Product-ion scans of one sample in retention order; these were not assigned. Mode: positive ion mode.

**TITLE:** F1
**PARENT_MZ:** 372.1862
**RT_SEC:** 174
mz	Abund
110.0440	26
124.9907	45
125.9985	79
127.0065	646
128.0090	48
129.0218	31
139.0079	28
153.0249	126
175.1008	29
185.0777	328
186.0813	40
209.0920	999
210.0959	139
211.0891	39
237.0890	467
238.0922	62
253.0840	26
269.1172	632
270.1197	93
271.1150	32
285.1123	30
328.1938	370
329.1962	59
330.1927	21

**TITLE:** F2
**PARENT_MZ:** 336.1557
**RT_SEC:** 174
mz	Abund
84.0134	22
110.0439	21
120.0542	39
130.0253	20
136.0368	999
137.0393	62
148.0379	466
149.0398	25
204.1055	563
205.1085	48
336.1555	39

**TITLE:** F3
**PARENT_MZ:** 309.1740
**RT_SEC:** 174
mz	Abund
73.9915	76
84.0502	83
95.0309	517
97.0475	108
110.0438	999
120.0293	108
122.0448	115
124.0611	105
127.0059	73
136.0618	68
156.0532	229
168.0550	355
185.0782	94
186.0852	75
204.1052	117
218.1403	75
227.1566	185
232.1457	157
240.1633	86
241.1551	144
245.1547	185
245.1852	160
246.1584	103
250.1606	164
254.1594	474
255.1667	193
263.1659	407
264.1726	112
268.1584	360
270.1824	83
277.1642	789
286.1699	682
288.1944	86
306.2056	117
309.1725	165

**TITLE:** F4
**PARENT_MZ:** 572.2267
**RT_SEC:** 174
mz	Abund
70.0332	321
86.0668	656
110.0442	492
116.0435	403
120.0546	331
129.0762	793
130.0250	360
136.0511	331
141.0671	306
156.0542	529
157.0618	317
159.0688	624
179.0279	438
183.1288	462
185.0768	538
186.0842	356
197.1093	404
203.1242	359
213.1063	402
229.1362	356
231.1218	263
247.1143	256
249.1330	899
250.1337	262
269.0830	262
285.1557	517
286.1692	450
297.0792	316
309.1750	460
309.6758	247
340.1487	405
425.1691	999
426.1705	275
497.1932	365
569.3326	784
570.3310	420

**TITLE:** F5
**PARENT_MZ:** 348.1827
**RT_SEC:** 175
mz	Abund
84.0501	59
87.0137	32
95.0306	34
109.0354	35
110.0435	235
120.0546	61
125.9984	149
127.0064	105
136.0621	40
145.0189	39
156.0535	146
170.0536	31
182.0714	30
185.0777	999
186.0832	183
187.0764	33
283.1844	36
283.6919	50
291.6918	66
292.1914	43
293.1984	61
294.1771	81
300.6962	56
301.1982	27
303.1833	347
303.6840	106
304.1867	42
305.6891	44
314.2031	42
314.6965	95
315.1965	45
326.1866	132
326.6886	37
335.2583	33
346.2081	42
348.1838	63

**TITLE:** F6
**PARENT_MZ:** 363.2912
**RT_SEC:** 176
mz	Abund
72.0487	83
84.0499	36
110.0435	59
120.0543	38
125.9992	22
127.0070	24
147.0201	21
156.0544	32
161.0376	26
173.0378	56
173.1077	22
175.0548	20
185.0778	59
186.0848	26
246.2077	30
274.2023	204
275.2057	53
292.2141	999
293.2170	187
294.2207	26
320.1747	67

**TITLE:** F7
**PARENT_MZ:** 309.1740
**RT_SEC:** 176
mz	Abund
84.0497	164
95.0308	278
97.0471	127
110.0434	999
122.0446	79
124.0611	105
127.0068	114
156.0542	447
168.0543	228
175.0967	75
185.0780	175
186.0844	113
227.1561	74
232.1487	105
235.1055	330
236.1089	86
239.1544	153
241.1577	109
245.1533	111
245.1842	127
248.1592	126
250.1600	123
251.1206	109
252.1834	103
254.1613	244
255.1641	72
263.1654	224
264.1737	163
268.1584	116
277.1646	197
286.1700	295
287.1752	72
288.1911	86
290.1976	97
306.2066	78
307.1470	139

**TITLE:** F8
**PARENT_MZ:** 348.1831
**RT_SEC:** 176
mz	Abund
84.0504	59
86.0658	32
95.0283	42
109.0362	27
110.0435	278
120.0540	50
125.9984	129
127.0067	93
130.0248	38
136.0595	35
145.0189	32
153.0175	45
156.0541	136
170.0536	32
172.1108	42
173.1142	32
185.0777	999
186.0833	182
187.0755	49
188.0514	34
229.0699	30
240.1794	34
248.1614	32
286.1844	39
293.1983	38
294.1752	99
294.6772	33
300.1996	32
303.1835	355
303.6845	97
304.1845	54
325.1789	30
326.1865	171
326.6870	60
346.2039	55
348.1856	78

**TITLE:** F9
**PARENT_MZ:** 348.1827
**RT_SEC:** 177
mz	Abund
84.0498	46
86.0666	21
95.0301	23
109.0362	30
110.0435	265
120.0537	37
125.9987	142
127.0061	91
130.0259	22
136.0616	28
145.0188	48
153.0190	25
156.0535	160
157.0446	24
170.0525	30
173.1149	21
182.0718	33
185.0778	999
186.0829	171
187.0755	38
223.1161	28
229.0697	25
248.1604	26
285.1724	21
293.1982	39
294.1759	81
303.1828	326
303.6839	112
304.1852	38
308.1842	23
325.1783	22
326.1872	155
326.6872	42
346.2034	37
348.1835	62

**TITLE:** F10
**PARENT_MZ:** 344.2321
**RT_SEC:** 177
mz	Abund
84.0497	50
95.0305	26
100.0833	395
101.0864	33
110.0436	152
125.9987	96
127.0063	52
129.0768	20
130.0246	22
154.0993	34
156.0545	54
170.0529	21
172.1116	999
173.1146	92
185.0779	290
186.0833	52
297.0847	27
303.1828	35
344.2325	45

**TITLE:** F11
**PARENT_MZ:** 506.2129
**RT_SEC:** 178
mz	Abund
75.9902	90
84.0504	111
86.0661	109
110.0435	185
116.0441	93
120.0545	153
129.0400	97
129.0767	153
130.0247	149
135.0916	157
136.0503	122
153.1044	189
156.0530	194
161.9998	464
171.0790	138
179.0273	659
181.1011	643
183.1291	89
185.0778	239
186.0840	96
199.1138	110
213.0763	491
214.0794	93
231.0884	999
232.0920	147
233.0421	230
239.0927	134
255.0966	147
256.1208	293
274.1335	575
275.1357	105
283.0946	132
359.1538	585
360.1601	143
377.1647	228
431.1768	279

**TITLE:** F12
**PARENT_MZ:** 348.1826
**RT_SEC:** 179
mz	Abund
84.0503	42
95.0303	26
109.0366	29
110.0436	257
120.0539	28
125.9987	148
127.0066	90
136.0592	20
143.0026	24
145.0192	46
153.0169	33
156.0538	145
157.0498	21
170.0528	34
182.0723	24
185.0775	999
186.0829	175
187.0747	42
248.1594	21
293.1969	38
294.1766	76
294.6766	25
302.1760	20
303.1829	350
303.6841	105
304.1837	37
308.1844	33
325.1802	30
326.1865	165
326.6885	40
346.2000	43
348.1839	68

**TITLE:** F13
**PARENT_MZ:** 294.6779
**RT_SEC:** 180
mz	Abund
83.0290	130
84.0498	999
95.0303	413
95.0558	157
109.0377	134
110.0431	769
120.0540	135
124.0133	210
127.0058	134
129.0761	138
130.0609	254
133.0759	130
136.0338	137
136.0614	126
156.0539	398
185.0772	360
186.0847	129
193.1411	136
197.1350	140
212.0613	241
242.1362	562
245.1582	219
246.1781	177
248.1516	121
249.1469	296
251.1512	228
256.1425	340
275.2349	383
277.1775	153
278.1647	120
292.1911	266

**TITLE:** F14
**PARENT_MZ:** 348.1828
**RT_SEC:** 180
mz	Abund
84.0507	33
95.0307	23
109.0363	41
110.0435	255
120.0545	24
125.9983	137
127.0060	90
130.0388	34
132.0558	32
136.0617	34
143.0042	25
144.0569	31
145.0179	46
153.0178	117
156.0536	150
158.0944	24
159.0682	80
170.0520	29
184.0703	23
185.0774	999
186.0828	164
187.0736	42
229.0687	23
248.1585	24
293.1973	36
294.1767	68
303.1827	296
303.6828	85
304.1846	44
308.1852	28
315.1946	25
326.1862	157
326.6880	41
333.1437	53
346.2013	46
348.1837	56

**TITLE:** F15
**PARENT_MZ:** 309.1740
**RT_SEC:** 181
mz	Abund
84.0497	260
87.0127	107
95.0312	310
109.0367	103
110.0438	999
111.0479	107
120.0290	77
120.0537	84
122.0440	91
124.0607	111
125.9986	100
127.0076	87
153.0179	156
156.0529	489
168.0547	342
175.0979	132
185.0767	226
186.0849	117
225.1426	170
245.1548	83
251.1482	237
254.1594	348
255.1672	175
256.1523	241
263.1650	325
264.1718	102
268.1567	189
270.1577	304
277.1638	528
286.1707	340
288.1821	90
291.1939	96
300.1932	80
307.1049	127
307.1893	95
309.1706	218

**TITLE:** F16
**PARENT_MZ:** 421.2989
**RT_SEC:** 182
mz	Abund
84.0500	204
130.0607	178
274.2022	112
275.2049	26
292.2140	999
293.2173	212
294.2226	22
376.2762	125
377.2792	40
421.2991	607

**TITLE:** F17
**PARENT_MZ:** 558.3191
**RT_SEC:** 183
mz	Abund
84.0504	24
86.0662	35
110.0438	34
116.0432	24
120.0540	22
125.9986	35
127.0067	300
128.0092	22
129.0763	31
145.0197	62
156.0545	32
179.0279	29
184.0699	38
185.0778	999
186.0836	263
187.0751	50
201.1027	23
216.1052	43
230.0786	51
233.1353	25
249.1256	35
293.1990	23
407.2831	116
419.2307	30
437.2413	71
438.2449	24
453.2370	42
496.3145	43
512.3102	58
514.3273	919
515.3303	294
516.3309	80
517.3337	33
555.3377	28
556.3275	22
558.3255	32

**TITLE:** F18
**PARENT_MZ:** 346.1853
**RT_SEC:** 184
mz	Abund
84.0497	34
86.0661	22
95.0310	126
110.0432	65
120.0289	40
122.0444	45
124.0598	28
125.9983	161
127.0058	117
145.0184	55
148.0271	23
153.0182	43
156.0538	45
157.0443	23
166.0390	150
167.0431	23
168.0544	175
170.0532	57
185.0775	999
186.0839	220
187.0749	35
194.0731	31
229.0701	38
230.0760	28
268.1652	28
272.1719	58
286.1772	43
288.1810	40
301.1858	36
302.1886	24
304.1891	43
324.1894	114
324.6910	44
333.2062	75
344.2264	29
346.1870	63

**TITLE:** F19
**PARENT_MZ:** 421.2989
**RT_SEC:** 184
mz	Abund
84.0498	108
86.0667	44
95.0305	58
110.0433	123
125.9986	170
127.0067	108
129.0763	42
130.0615	67
145.0187	53
156.0536	65
159.0691	69
185.0775	999
186.0822	156
187.0749	59
190.0774	41
245.0217	69
292.2136	280
293.2161	62
295.1846	54
303.1055	51
313.0885	79
330.1165	150
332.1316	41
333.2061	45
335.2005	102
335.7008	49
348.2186	39
350.2079	56
359.2122	94
359.7142	40
368.2170	49
376.1236	294
376.2746	47
377.1277	47
419.2130	64
421.2986	162

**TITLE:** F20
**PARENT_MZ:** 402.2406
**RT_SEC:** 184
mz	Abund
84.0136	100
84.0496	228
86.0653	121
95.0296	151
110.0434	381
116.0441	102
120.0542	121
125.9980	188
127.0063	188
129.0766	110
130.0257	87
130.0375	89
130.0612	96
136.0574	78
147.0929	84
156.0539	221
156.1148	122
158.0942	151
179.0139	107
184.1132	82
185.0783	712
186.0846	261
187.0854	84
197.1099	91
202.1236	99
212.1111	132
230.1214	999
231.1247	180
287.1608	122
288.1299	127
299.0885	155
348.2164	81
359.1153	188
400.1795	82
400.2584	177
402.2361	104

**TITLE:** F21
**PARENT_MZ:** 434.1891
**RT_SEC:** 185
mz	Abund
75.9896	60
84.0136	27
99.0514	47
109.0734	40
115.9894	36
127.0858	155
129.0402	37
130.0245	47
142.0079	28
143.9872	44
159.0610	999
160.0641	105
161.0578	40
161.9994	250
179.0274	251
184.0952	37
185.0783	22
187.0334	25
202.1067	182
203.1098	20
233.0421	80
258.1547	37
259.1578	52
287.1286	253
288.1304	42
359.1538	93

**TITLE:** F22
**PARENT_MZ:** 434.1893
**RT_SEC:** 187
mz	Abund
75.9899	75
84.0143	93
84.0509	91
86.0656	60
95.0309	55
99.0514	53
110.0431	244
120.0541	96
127.0074	72
127.0857	163
129.0403	54
129.0763	94
130.0242	107
143.9870	58
156.0538	214
159.0611	999
160.0650	115
161.9998	260
179.0275	257
184.0940	81
185.0777	304
186.0841	91
202.1072	193
203.1083	51
233.0421	75
258.1547	215
259.1574	238
260.1349	274
261.1364	62
287.1288	284
288.1317	60
298.6917	86
302.1496	105
302.1998	65
303.1709	50
359.1540	93

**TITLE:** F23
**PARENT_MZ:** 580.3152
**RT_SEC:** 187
mz	Abund
84.0507	33
86.0657	60
110.0432	71
116.0433	45
120.0546	39
127.0064	204
129.0764	74
147.0902	32
156.0536	126
159.0683	35
184.0682	34
185.0775	156
186.0850	602
187.0883	81
188.0803	31
223.1143	34
230.0784	999
231.0809	136
232.0760	61
233.1370	33
293.1989	43
355.2123	43
361.1283	64
402.1982	31
426.2816	35
474.2702	35
534.3115	33
538.7483	67
539.2498	38
541.3478	62
559.3569	83
560.3574	44
577.3670	87
578.3156	51
578.3763	58
578.4205	35

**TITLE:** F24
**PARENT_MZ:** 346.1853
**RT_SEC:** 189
mz	Abund
95.0310	134
110.0435	24
120.0283	24
122.0451	30
124.0608	31
125.9986	150
127.0060	84
145.0188	43
166.0387	114
168.0549	175
170.0533	43
185.0776	999
186.0832	200
187.0740	37
194.0727	24
229.0710	38
288.1817	37
301.1846	32
302.1937	30
315.1866	34
324.1897	205
324.6906	59
333.2068	57
346.1859	74

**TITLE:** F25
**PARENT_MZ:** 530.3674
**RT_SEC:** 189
mz	Abund
185.0775	55
205.1502	42
295.1855	25
318.1905	25
340.1846	43
375.2920	999
376.2951	291
377.3003	48
485.3443	20
487.3241	51
530.3670	478

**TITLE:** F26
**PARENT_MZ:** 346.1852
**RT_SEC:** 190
mz	Abund
95.0309	130
110.0438	29
122.0451	50
124.0607	48
125.9987	153
127.0059	98
143.0030	22
145.0188	49
168.0547	251
170.0535	43
185.0776	999
186.0835	191
187.0749	33
194.0731	46
229.0711	37
293.1909	26
301.1849	25
302.1924	29
306.2039	30
315.1852	50
324.1891	199
324.6916	61
333.2065	46
346.1854	65

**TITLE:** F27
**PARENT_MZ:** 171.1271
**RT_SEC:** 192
mz	Abund
72.0120	999
73.0166	31
81.0403	77
83.0549	142
89.0406	234
96.0341	45
109.0740	21
111.0191	20
121.9983	20
171.1272	224

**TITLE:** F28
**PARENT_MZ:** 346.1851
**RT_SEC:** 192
mz	Abund
84.0494	70
95.0311	116
109.0480	34
110.0436	144
122.0438	48
124.0608	83
125.9988	143
127.0066	164
140.0831	44
145.0193	51
153.0177	208
156.0539	95
168.0545	177
170.0519	40
184.1131	68
185.0776	999
186.0846	288
187.0743	48
194.0727	34
229.0726	37
230.0791	35
245.0667	39
249.1326	39
292.2087	34
293.1960	56
302.1932	97
302.6961	40
306.2064	33
309.0758	69
310.2246	53
324.1898	117
325.1958	35
327.0847	40
328.2376	34
333.2062	38
346.1866	66

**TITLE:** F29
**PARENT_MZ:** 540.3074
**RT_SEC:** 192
mz	Abund
127.0065	144
145.0190	56
156.0536	21
185.0780	29
209.0932	21
293.1983	50
419.2302	37
437.2409	790
438.2444	237
439.2433	66
453.2376	21
494.3032	21
496.3166	999
497.3196	344
498.3188	90
506.3181	29

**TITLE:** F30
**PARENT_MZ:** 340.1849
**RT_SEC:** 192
mz	Abund
84.0500	72
95.0312	49
109.0724	39
110.0434	445
116.0444	44
120.0531	121
125.9985	146
127.0063	194
129.0777	38
130.0251	61
136.0361	43
146.0358	38
153.0174	144
156.0531	210
168.0558	37
170.0557	56
171.1281	38
182.0723	36
185.0778	999
186.0836	289
187.0877	36
230.0777	55
277.1735	53
286.1806	81
292.1877	62
293.1941	38
295.1854	244
295.6853	81
307.1905	37
317.1808	51
318.1880	102
318.6885	43
320.2241	44
330.2060	39
338.2014	63
340.1820	58

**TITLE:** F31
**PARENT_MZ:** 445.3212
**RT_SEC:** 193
mz	Abund
70.0327	134
109.0732	45
110.0439	27
115.0595	999
116.0435	336
117.0466	20
133.0723	139
155.0835	33
156.0532	23
170.0959	21
185.0778	36
223.1635	21
224.1465	26
251.1601	101
267.1557	43
269.1711	222
270.1561	202
271.1590	30
277.2024	45
287.1829	398
288.1859	69
293.2005	31
317.2102	20
373.2760	33
391.2878	63
392.2753	35
409.2987	133
410.2964	37
427.3100	89
428.3098	25
443.3060	31

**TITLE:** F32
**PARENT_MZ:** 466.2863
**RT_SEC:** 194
mz	Abund
83.0550	34
95.0312	28
110.0437	748
111.0503	68
156.0538	999
157.0597	105
175.0749	22
185.0773	21
264.1557	104
280.1518	22
292.1524	22
310.1638	300
311.1671	32
386.2718	37
402.2664	24
404.2823	20
417.2799	53
418.2765	23
420.2791	229
421.2813	74
422.2929	46
432.2792	80
450.2901	54
463.2858	73
464.2823	41
466.2858	797

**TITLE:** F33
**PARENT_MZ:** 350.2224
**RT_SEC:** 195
mz	Abund
178.0651	44
260.2230	22
288.2185	30
304.2150	60
332.2112	999
333.2140	195
334.2174	28
350.2223	622

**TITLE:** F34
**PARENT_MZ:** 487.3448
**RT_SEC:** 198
mz	Abund
70.0327	43
95.0306	33
109.0736	34
110.0436	324
112.0596	106
114.0753	37
115.0595	68
116.0436	119
156.0537	465
157.0567	54
158.0697	341
175.0975	254
185.0779	36
193.1029	61
211.1143	64
264.1561	59
269.1714	38
270.1556	111
277.2027	34
312.1801	139
329.2074	358
330.2099	66
420.2786	46
434.2962	45
438.2890	181
439.2917	80
440.3031	37
451.3229	97
452.3214	33
466.2860	99
467.2888	39
469.3336	243
470.3367	76
484.2966	999
485.3002	425
487.3445	903

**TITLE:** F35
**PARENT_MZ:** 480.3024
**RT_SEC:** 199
mz	Abund
83.0546	19
95.0312	239
110.0437	49
111.0529	17
114.0750	27
124.0607	76
149.1088	17
154.1358	19
156.0536	50
168.0549	797
169.0576	70
170.0700	24
185.0775	29
277.2021	19
405.2678	30
407.2833	156
408.2871	45
420.2802	16
434.2960	35
436.2757	35
436.3085	48
437.3122	17
462.2913	16
466.2865	25
478.2866	145
480.3023	999

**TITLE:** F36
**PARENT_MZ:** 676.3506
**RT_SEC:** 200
mz	Abund
127.0066	33
145.0193	48
185.0775	162
186.0838	38
421.2458	297
422.2487	78
423.2461	24
437.2421	39
465.2369	26
466.3052	40
480.3222	72
481.3251	24
510.2960	20
573.2837	31
632.3599	999
633.3629	399
634.3633	112
635.3647	25
676.3499	233

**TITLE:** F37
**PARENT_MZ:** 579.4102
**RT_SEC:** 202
mz	Abund
84.0499	7
110.0431	19
116.0434	7
130.0606	7
136.0367	39
156.0528	21
185.0760	13
186.0851	14
268.0889	14
293.1989	9
321.2430	20
405.3050	25
406.3077	7
416.2299	12
420.2786	7
422.2968	14
432.2780	7
444.2539	61
445.2594	25
446.2695	15
450.3266	83
451.3310	25
468.3011	13
489.3642	18
490.3933	12
534.3062	16
534.3872	175
535.3177	8
535.3937	70
536.3232	7
536.3981	12
562.3826	9
576.3032	18
577.3173	13
577.3932	17
579.4103	999

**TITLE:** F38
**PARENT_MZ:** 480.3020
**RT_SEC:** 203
mz	Abund
95.0309	187
109.0472	16
110.0433	58
124.0606	111
125.0678	24
130.0244	17
133.0753	15
147.0925	18
149.1082	23
156.0535	78
165.1048	15
168.0547	715
169.0574	58
170.0699	63
185.0774	35
266.1721	16
277.2020	40
295.2136	28
378.2912	16
405.2669	15
407.2828	98
408.2856	39
422.2901	15
434.2937	22
436.3103	121
437.3131	40
438.3246	27
462.2902	19
466.2853	16
478.2860	185
480.3020	999

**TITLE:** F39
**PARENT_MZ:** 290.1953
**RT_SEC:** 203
mz	Abund
84.0501	246
110.0437	169
125.9986	322
127.0053	87
132.0560	41
156.0536	97
164.0484	83
169.9927	39
170.0524	215
178.0656	67
185.0774	641
186.0805	90
187.0739	43
189.0477	43
202.0928	48
206.0981	48
213.1714	74
220.1153	999
221.1193	190
221.1830	293
224.0893	85
229.0707	181
230.0730	43
233.1839	44
235.1820	255
236.1865	55
244.1884	94
258.1846	41
260.1496	75
272.1862	97
275.2334	287
276.1806	52
276.2371	57
288.1459	95
290.1981	489

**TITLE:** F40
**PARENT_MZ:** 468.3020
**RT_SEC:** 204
mz	Abund
83.0291	10
95.0311	23
99.0518	7
109.0737	10
110.0437	272
111.0287	6
111.0473	18
112.0593	25
113.0678	9
121.0752	6
133.0758	11
147.0927	9
149.1090	6
151.0884	8
156.0538	261
157.0565	20
165.1052	13
179.1219	6
277.2027	28
278.2054	6
295.2133	26
337.2023	6
395.2820	6
397.2992	14
404.2831	14
407.2842	10
420.2794	38
421.2821	10
422.2949	271
423.2964	81
424.3085	43
425.3127	10
450.2906	14
451.2844	6
466.2864	95
468.3021	999

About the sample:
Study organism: Several mushrooms species
MS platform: impact HD
Extract: methanol
Setting: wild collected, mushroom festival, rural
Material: mushroom fruiting body tissue
Project: Mount Pisgah Mushrooms 2019 Samples
